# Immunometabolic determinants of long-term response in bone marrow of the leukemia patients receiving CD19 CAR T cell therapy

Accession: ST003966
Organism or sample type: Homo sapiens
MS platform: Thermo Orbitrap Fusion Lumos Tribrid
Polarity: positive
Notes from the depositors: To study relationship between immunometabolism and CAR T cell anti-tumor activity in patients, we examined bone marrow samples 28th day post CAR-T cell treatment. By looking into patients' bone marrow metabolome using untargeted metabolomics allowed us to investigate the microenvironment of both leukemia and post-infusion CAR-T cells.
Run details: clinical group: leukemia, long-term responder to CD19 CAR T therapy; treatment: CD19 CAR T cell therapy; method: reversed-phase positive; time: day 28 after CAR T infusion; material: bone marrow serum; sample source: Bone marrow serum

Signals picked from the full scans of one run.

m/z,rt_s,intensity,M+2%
552.2070,390,2.1e6,-
827.8066,390,1.6e6,-
835.2889,390,1.4e6,-
557.1953,390,1.3e6,-
178.2884,390,8.8e5,-
547.5453,390,7.9e5,-
546.8816,390,5.3e5,-
432.2804,391,3.7e6,-
415.2539,391,7.6e5,-
140.9820,391,7.1e5,-
480.2128,391,5.3e5,-
128.9507,392,1.2e6,-
840.7588,392,8.6e5,-
202.2165,392,3.5e6,-
215.1254,392,1.6e6,-
515.8787,392,7.7e5,-
837.3619,393,1.3e6,-
784.3050,393,6.7e5,-
988.7499,393,3.6e6,-
279.1703,393,3.0e6,-
988.4993,393,2.9e6,-
989.2510,393,1.7e6,-
988.2483,393,1.5e6,-
711.8477,393,8.2e5,-
712.3493,393,5.4e5,-
200.2009,394,1.5e6,-
651.2986,395,3.6e6,-
770.8351,395,6.4e5,-
702.1775,395,4.1e6,-
842.4110,395,3.3e6,-
602.2969,395,2.7e6,-
602.1537,395,2.2e6,-
1053.2626,395,2.2e6,-
1053.0120,395,2.0e6,-
602.4401,395,1.8e6,-
602.5832,395,1.7e6,-
1053.7630,395,1.3e6,-
602.0104,395,1.1e6,-
1052.7614,395,9.8e5,-
602.7261,395,5.4e5,-
1091.4263,396,2.0e6,21
357.2146,396,6.8e5,-
125.9862,397,1.4e6,-
183.1017,397,7.3e5,-
476.3063,397,3.2e6,-
128.9507,397,1.4e6,-
169.9773,397,1.1e6,-
123.0804,397,8.4e5,-
459.2800,397,5.5e5,-
134.0600,399,1.2e6,-
471.7376,399,5.7e5,-
529.7069,399,2.4e6,-
1058.4049,399,1.8e6,-
120.0807,400,4.1e6,-
169.0859,400,1.7e6,-
465.2342,400,1.3e6,-
290.1601,400,7.5e5,-
118.0651,400,6.7e5,-
335.1367,400,6.3e5,-
318.1912,400,5.8e5,-
829.3358,401,1.5e6,-
218.2116,401,6.6e5,-
1194.5257,401,1.6e6,-
123.1167,401,7.2e5,-
921.4310,401,7.1e5,-
690.7994,401,6.9e5,-
597.7676,402,2.5e6,-
138.9860,402,7.1e5,-
520.3328,402,3.1e6,-
245.1361,402,2.6e6,-
223.1542,402,1.9e6,-
525.7407,402,1.6e6,-
1107.4939,402,1.3e6,-
715.2934,402,7.3e5,-
268.2119,402,6.1e5,-
556.7044,402,5.7e5,-
113.9637,403,2.2e6,-
128.9507,403,1.1e6,-
554.2510,403,5.6e5,-
944.3626,404,1.9e6,-
580.2614,404,1.4e6,-
285.0058,404,1.2e6,-
283.0077,404,1.1e6,-
251.1754,404,9.7e5,-
591.8298,404,7.1e5,-
265.9811,404,6.9e5,-
267.9791,404,6.1e5,-
959.6295,404,3.5e6,-
823.1134,404,3.3e6,-
822.9703,404,3.2e6,-
959.9633,404,3.0e6,-
1129.4418,404,2.9e6,21
822.5406,404,2.6e6,-
823.2562,404,1.8e6,-
959.4625,404,1.7e6,-
823.3995,404,1.2e6,-
1151.5533,404,1.2e6,-
1151.3527,404,9.7e5,-
1151.7548,404,8.1e5,-
719.9749,404,6.9e5,-
822.3967,404,6.7e5,-
720.2248,404,6.5e5,-
1151.9543,404,6.1e5,-
959.2953,404,6.0e5,-
202.2166,404,5.7e5,-
472.6853,404,5.4e5,-
960.2978,405,1.4e6,-
720.0997,405,7.9e5,-
352.1657,405,7.5e5,-
1309.5528,405,3.5e6,27
666.2713,405,2.4e6,-
674.2544,405,1.1e6,-
681.7367,405,7.6e5,-
449.8388,405,7.5e5,-
178.2883,405,7.0e5,-
677.2394,405,6.9e5,-
455.1626,405,5.2e5,-
260.1857,406,8.9e5,-
839.3411,406,7.9e5,-
211.1441,407,1.0e6,-
564.3588,407,2.0e6,-
126.1364,407,9.1e5,-
430.2436,408,3.5e6,-
128.9507,408,1.2e6,-
412.2096,408,8.1e5,-
486.1908,409,3.2e6,-
1015.3993,409,1.5e6,22
517.1545,409,6.8e5,-
272.1857,409,6.4e5,-
508.2039,409,5.3e5,-
615.2517,409,1.2e6,-
154.9902,409,7.7e5,-
394.1973,409,7.6e5,-
178.2878,410,5.5e5,-
284.2069,412,1.8e6,-
608.3851,412,1.3e6,-
628.2613,412,1.6e6,-
156.1383,412,1.1e6,-
761.3827,413,4.1e6,-
126.1364,413,1.0e6,-
381.1950,413,9.1e5,-
167.0128,413,7.0e5,-
429.1694,414,2.6e6,-
730.7827,414,8.0e5,-
211.1441,414,6.8e5,-
460.1332,414,5.9e5,-
499.2189,415,1.1e6,-
652.4118,415,6.6e5,-
128.9507,416,1.4e6,-
109.0648,417,5.7e5,-
125.9862,418,1.5e6,-
139.0754,418,1.4e6,-
173.0785,418,8.1e5,-
122.0964,418,6.7e5,-
601.2656,419,1.5e6,-
237.1484,419,1.2e6,-
113.9637,420,2.0e6,-
760.0362,420,6.7e5,-
111.0804,420,6.5e5,-
153.0910,420,6.4e5,-
814.1106,420,5.8e5,-
814.3243,420,5.7e5,-
759.9032,420,5.5e5,-
760.1036,420,5.4e5,-
301.1185,421,1.2e6,-
319.1290,421,9.3e5,-
302.1025,421,5.7e5,-
682.2411,423,2.8e6,-
239.0915,423,1.8e6,-
689.7238,423,1.5e6,-
200.1434,423,1.1e6,-
674.2553,423,1.1e6,-
694.2312,423,9.8e5,-
1342.5521,423,9.6e5,32
685.2261,423,8.6e5,-
1347.5072,423,6.3e5,-
793.4082,423,1.2e6,-
817.9625,424,2.0e6,-
818.0342,425,2.9e6,-
818.1057,425,2.5e6,-
818.1773,425,1.9e6,-
880.9596,425,1.9e6,-
763.5658,425,1.9e6,-
818.2491,425,1.7e6,-
880.8046,425,1.6e6,-
881.1145,425,1.6e6,-
880.8817,425,1.5e6,-
817.8903,425,1.5e6,-
763.4321,425,1.5e6,-
881.0362,425,1.3e6,-
715.9053,425,1.3e6,-
880.7278,425,1.3e6,-
715.8427,425,1.3e6,-
715.9683,425,1.1e6,-
954.2051,425,1.1e6,-
817.8202,425,1.0e6,-
763.3653,425,8.2e5,-
880.6504,425,7.3e5,-
796.7664,425,7.2e5,-
955.9179,425,6.8e5,-
956.1179,425,6.7e5,-
763.2987,425,6.4e5,-
954.4543,425,6.1e5,-
796.5993,425,6.0e5,-
716.2191,425,5.5e5,-
763.6321,425,2.3e6,-
820.3987,425,9.4e5,-
820.4701,425,9.2e5,-
765.7047,425,9.1e5,-
954.0374,425,8.3e5,-
716.0947,425,8.1e5,-
206.0812,425,8.0e5,-
881.1908,425,7.6e5,-
956.3197,425,5.7e5,-
881.2686,425,5.7e5,-
765.8401,425,5.7e5,-
178.2892,426,2.7e6,-
799.1030,426,1.9e6,-
763.4994,426,1.5e6,-
273.1674,426,1.5e6,-
705.2432,426,1.5e6,-
799.4367,426,1.3e6,-
715.7804,426,1.2e6,-
820.3262,426,9.9e5,-
779.5742,426,7.8e5,-
835.4726,426,7.5e5,-
818.5352,426,5.4e5,-
720.7442,426,3.4e6,-
1413.5900,426,2.8e6,30
1397.0641,426,2.2e6,-
1418.5440,426,2.2e6,28
654.2630,426,2.1e6,-
178.2861,426,2.1e6,-
707.2993,426,1.9e6,-
689.7821,426,1.4e6,-
720.7708,426,1.3e6,-
1406.0782,426,1.2e6,-
779.7738,426,1.1e6,-
779.9751,426,1.1e6,-
718.1628,426,9.8e5,-
835.6150,426,9.6e5,-
251.1854,426,9.4e5,-
798.9360,426,9.2e5,-
779.7077,426,9.0e5,-
958.5214,426,8.5e5,-
1073.4169,426,8.4e5,-
731.1635,426,8.0e5,-
724.2448,426,7.8e5,-
731.0391,426,7.5e5,-
958.7188,426,7.5e5,-
899.5076,426,7.1e5,-
899.5858,426,7.0e5,-
197.1536,426,6.8e5,-
720.2496,426,6.8e5,-
699.3595,426,6.3e5,-
818.4642,426,5.6e5,-
748.7236,426,5.5e5,-
723.2450,426,5.5e5,-
167.1066,428,6.0e5,-
430.3012,428,5.8e5,-
301.1186,429,1.4e6,-
835.2576,429,7.4e5,-
211.1329,429,6.5e5,-
319.1290,429,6.4e5,-
228.2324,429,6.1e5,-
645.5644,429,1.5e6,-
779.7078,429,1.0e6,-
779.8411,429,9.9e5,-
835.5438,429,9.4e5,-
731.1014,429,8.8e5,-
645.3138,429,7.8e5,-
860.4162,429,7.7e5,-
780.1095,429,6.4e5,-
899.7386,429,5.9e5,-
286.2015,430,3.8e6,-
218.2116,430,1.1e6,-
779.9084,430,1.0e6,-
887.6539,430,4.2e6,-
824.1793,430,4.0e6,-
769.3004,430,3.8e6,-
887.5770,430,3.8e6,-
824.4653,430,3.7e6,-
769.3674,430,3.6e6,-
769.4349,430,3.5e6,-
887.7311,430,3.5e6,-
887.4997,430,3.4e6,-
769.2341,430,2.8e6,-
824.1077,430,2.7e6,-
721.4079,430,2.7e6,-
769.1675,430,2.6e6,-
887.8080,430,2.5e6,-
824.0362,430,2.5e6,-
887.4225,430,2.5e6,-
721.2827,430,2.3e6,-
721.4703,430,2.3e6,-
721.3451,430,2.2e6,-
887.9617,430,2.1e6,-
721.5337,430,1.8e6,-
887.3448,430,1.8e6,-
769.6355,430,1.7e6,-
961.7083,430,1.6e6,-
769.7018,430,1.5e6,-
888.0393,430,1.3e6,-
769.7682,430,1.3e6,-
1048.7721,430,1.1e6,-
678.9727,430,1.1e6,-
1048.8621,430,9.6e5,-
1048.6810,430,9.4e5,-
1049.1350,430,9.1e5,-
1153.6474,430,8.8e5,-
679.0907,430,8.7e5,-
824.7515,430,8.6e5,-
961.1241,430,8.4e5,-
1153.4475,430,7.1e5,-
1153.7469,430,6.8e5,-
1281.7172,430,6.7e5,-
1048.5885,430,6.3e5,-
329.1572,430,6.1e5,-
721.0947,430,5.8e5,-
1049.0439,430,5.6e5,-
961.8754,430,5.4e5,-
961.5401,431,1.9e6,-
961.3744,431,1.9e6,-
125.9862,431,1.2e6,-
721.2200,431,1.1e6,-
721.1570,431,9.5e5,-
961.2896,431,9.5e5,-
302.1024,431,7.6e5,-
888.1159,431,6.6e5,-
678.8546,431,6.2e5,-
145.0353,432,9.0e5,-
1062.1807,432,7.0e5,-
1062.3242,432,6.7e5,-
137.0961,432,5.3e5,-
311.1652,433,5.2e5,-
650.7153,433,4.0e6,-
646.2078,433,3.6e6,-
1255.5207,433,2.6e6,22
1260.4759,433,2.1e6,28
630.7375,433,1.8e6,-
1073.4163,433,1.1e6,-
126.1364,433,9.2e5,-
617.2607,433,6.3e5,-
641.7335,433,6.0e5,-
649.7154,433,5.7e5,-
178.2896,434,1.5e6,-
824.6803,434,8.5e5,-
887.2689,434,6.2e5,-
144.1747,436,1.2e6,-
234.2065,436,9.7e5,-
274.1649,436,9.5e5,-
279.1203,436,5.4e5,-
591.3171,437,2.3e6,-
589.3019,438,2.5e6,-
301.1185,438,7.7e5,-
302.1026,439,8.5e5,-
808.0485,440,1.2e6,-
496.2079,440,1.1e6,-
310.2016,442,6.1e5,-
185.1149,443,2.4e6,-
496.2083,443,1.3e6,-
107.0702,443,8.4e5,-
176.0707,445,8.4e5,-
488.3433,447,6.0e5,-
169.0859,448,6.9e5,-
153.0910,449,8.3e5,-
794.2220,449,5.8e5,-
310.2016,450,1.8e6,-
830.1976,451,3.9e6,-
805.1845,451,2.2e6,-
919.9234,451,1.8e6,-
920.0666,451,1.5e6,-
1242.7131,451,1.1e6,-
919.4935,451,9.8e5,-
1326.9112,451,5.3e5,-
947.7941,452,4.2e6,-
738.0653,452,4.0e6,-
737.3976,452,3.9e6,-
948.5102,452,3.5e6,-
663.8587,452,3.2e6,-
948.6533,452,2.9e6,-
804.9338,452,2.5e6,-
919.7805,452,2.3e6,-
830.3231,452,2.3e6,-
1105.7579,452,2.3e6,-
664.2598,452,2.3e6,-
804.8081,452,1.8e6,-
829.3209,452,1.8e6,-
663.7585,452,1.7e6,-
1105.5922,452,1.3e6,-
947.6498,452,1.3e6,-
737.2869,452,1.2e6,-
1106.4279,452,1.2e6,-
603.7816,452,1.0e6,-
1073.0753,452,9.0e5,-
715.4975,452,7.9e5,-
834.8250,452,7.3e5,-
664.1594,452,3.8e6,-
1106.0924,452,2.1e6,-
805.0596,452,2.0e6,-
